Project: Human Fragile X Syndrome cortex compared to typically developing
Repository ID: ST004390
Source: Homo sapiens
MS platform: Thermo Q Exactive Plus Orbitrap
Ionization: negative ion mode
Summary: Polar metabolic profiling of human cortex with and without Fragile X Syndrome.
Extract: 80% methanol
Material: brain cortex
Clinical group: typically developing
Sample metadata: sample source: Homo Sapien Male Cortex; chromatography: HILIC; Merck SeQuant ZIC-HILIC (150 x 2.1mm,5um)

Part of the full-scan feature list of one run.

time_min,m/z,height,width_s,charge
1.45,87.616,1.2e5,10,-
1.45,762.530,1.2e5,13,-
1.45,452.814,1.1e5,10,2
1.45,807.506,9.4e4,9,-
1.45,371.756,9.4e4,9,1
1.45,417.241,8.5e4,10,-
1.45,385.772,8.4e4,10,-
1.45,381.338,8.0e4,13,1
1.45,850.573,7.5e4,7,-
1.45,341.196,7.3e4,32,-
1.45,800.545,6.8e4,7,1
1.45,493.336,6.8e4,10,1
1.45,400.776,6.8e4,9,-
1.45,909.551,6.5e4,9,-
1.45,431.784,6.4e4,8,2
1.45,530.753,6.2e4,9,2
1.45,876.588,5.8e4,9,1
1.45,445.806,5.5e4,10,-
1.45,100.295,5.3e4,10,-
1.45,452.375,5.2e4,13,-
1.45,369.337,5.1e4,12,1
1.45,100.851,4.9e4,9,-
1.45,87.841,4.5e4,7,-
1.45,516.737,3.6e4,10,-
1.45,406.777,3.2e5,9,2
1.45,386.274,1.8e5,13,1
1.45,511.304,8.4e4,29,1
1.45,386.761,7.7e4,10,2
1.45,537.320,4.7e4,22,-
1.45,662.443,4.3e4,12,1
1.45,458.814,3.7e4,9,-
1.47,384.258,3.4e5,20,2
1.47,165.040,3.0e5,16,-
1.47,874.610,2.3e5,12,1
1.47,128.034,2.0e5,82,-
1.47,704.921,1.6e5,13,2
1.47,419.257,1.3e5,14,1
1.47,673.482,1.2e5,19,1
1.47,772.550,1.1e5,13,-
1.47,85.827,1.1e5,4,-
